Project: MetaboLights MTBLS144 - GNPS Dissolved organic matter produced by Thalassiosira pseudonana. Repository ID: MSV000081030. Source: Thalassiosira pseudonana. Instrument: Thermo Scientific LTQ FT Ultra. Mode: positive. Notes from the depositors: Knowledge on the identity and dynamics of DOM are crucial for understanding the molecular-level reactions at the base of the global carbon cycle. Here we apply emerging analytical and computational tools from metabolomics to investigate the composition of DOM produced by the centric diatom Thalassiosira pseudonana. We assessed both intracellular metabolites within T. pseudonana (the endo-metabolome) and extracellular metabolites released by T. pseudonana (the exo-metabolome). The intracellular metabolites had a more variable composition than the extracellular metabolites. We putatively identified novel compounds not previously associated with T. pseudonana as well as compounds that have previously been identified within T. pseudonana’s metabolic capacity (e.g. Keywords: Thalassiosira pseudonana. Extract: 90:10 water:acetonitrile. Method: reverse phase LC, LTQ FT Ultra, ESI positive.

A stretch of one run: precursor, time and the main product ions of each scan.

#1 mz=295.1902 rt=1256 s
139.1188:4 161.0556:5 193.0753:6 195.1342:4 203.1254:12 221.0338:100 239.0589:37 249.1316:9 267.1285:4

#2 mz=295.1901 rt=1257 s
139.1136:6 161.1127:5 175.1160:5 193.0933:6 203.1119:12 221.0495:100 239.1004:41 249.1001:11 267.1441:7

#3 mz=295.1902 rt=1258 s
139.1563:5 161.1114:6 175.0428:6 193.1086:6 203.0598:13 221.0791:100 239.0753:50 249.1203:10 267.1060:10

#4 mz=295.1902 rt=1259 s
139.1074:5 161.0710:4 175.1000:5 193.0434:7 203.0809:12 221.0513:100 225.0676:4 239.0799:51 249.0948:13 267.1362:15

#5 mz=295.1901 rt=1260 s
139.1601:4 161.0974:5 175.0517:5 193.0463:8 203.1045:14 221.0602:100 225.0540:5 239.0959:52 249.1168:10 267.1491:17

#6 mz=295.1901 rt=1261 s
139.1084:4 175.1153:5 193.1515:6 203.0766:12 221.0758:100 224.9624:5 239.0381:52 249.1446:11 267.0494:16

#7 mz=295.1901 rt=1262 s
139.0574:5 161.0415:5 175.1342:5 193.1329:6 195.0937:5 203.0706:11 221.0517:100 239.0671:43 249.1264:11 267.1129:11

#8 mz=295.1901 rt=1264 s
161.0077:5 175.0803:5 193.0580:7 195.0757:4 203.1179:11 221.0625:100 239.0172:45 249.1754:10 267.0650:8

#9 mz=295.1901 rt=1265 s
139.1171:5 161.0750:4 175.0659:5 179.0826:4 193.0860:7 203.1239:12 221.0498:100 239.0938:41 249.0988:11 267.1855:6

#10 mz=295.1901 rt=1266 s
139.0784:5 161.0093:6 175.1154:5 193.1477:6 195.1318:4 203.0663:13 221.1122:100 239.0363:44 249.1331:11 267.0888:5

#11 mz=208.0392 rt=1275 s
127.1422:16 160.9577:24 163.1638:5 165.9597:72 166.9317:100

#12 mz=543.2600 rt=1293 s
301.0600:6 303.0501:100 304.0655:13 320.9012:9 361.9423:10 402.1651:10 427.0975:14 444.0640:11 509.2271:72 510.1984:23

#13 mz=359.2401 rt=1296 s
184.9028:4 312.8726:8 314.9980:5 316.9391:100 317.8795:30 318.9973:14 323.1902:9 329.3519:4

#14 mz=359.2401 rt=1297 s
185.1553:10 300.7822:7 313.0087:9 316.8506:100 317.8928:42 318.8838:19 323.1758:11

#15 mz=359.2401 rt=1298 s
303.1029:5 312.8397:7 316.9009:100 317.9880:53 318.8779:22 323.2704:6 328.9401:6

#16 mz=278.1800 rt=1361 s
165.0799:20 221.0686:100 222.0336:10

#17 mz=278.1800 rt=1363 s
165.0629:20 221.0811:100 222.0289:10

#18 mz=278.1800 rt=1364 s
165.0824:21 221.1448:100 222.0529:10

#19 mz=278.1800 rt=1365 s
165.0890:21 221.0893:100 222.0586:10

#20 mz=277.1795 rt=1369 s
165.0238:18 221.0191:100 235.1996:14

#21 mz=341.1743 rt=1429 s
228.9505:33 229.9971:4 285.0264:100 285.9916:19

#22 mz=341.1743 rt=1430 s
229.0152:31 285.0873:100 286.1006:16

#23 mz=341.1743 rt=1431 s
229.0660:28 285.1291:100 286.1045:18

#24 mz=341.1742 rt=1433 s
229.0274:32 230.0165:4 285.0735:100 286.0811:17

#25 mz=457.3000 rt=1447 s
247.1903:8 367.3213:8 399.0026:100 410.3918:11 410.9248:25 411.4663:26 412.0858:8 414.8250:18 415.9482:49 416.7335:7

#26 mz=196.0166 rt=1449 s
138.0307:5 149.1726:4 153.8855:75 154.9465:100

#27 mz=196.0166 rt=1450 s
138.0979:6 154.0032:77 154.9043:100 167.1068:9

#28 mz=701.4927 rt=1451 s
574.2949:19 591.3968:21 654.3126:35 655.1590:20 656.0304:34 657.3759:71 658.9379:22 665.3309:88 666.6666:33 683.4809:100

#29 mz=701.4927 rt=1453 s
574.3840:31 592.5820:32 656.4234:50 657.4868:55 658.3884:45 665.2487:81 666.1563:53 682.8707:30 683.4104:100 684.3533:33

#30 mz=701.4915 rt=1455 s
457.3321:28 572.4269:22 591.3645:71 640.5438:35 655.0907:85 655.7076:28 657.6136:69 658.4781:47 665.5355:52 683.4304:100
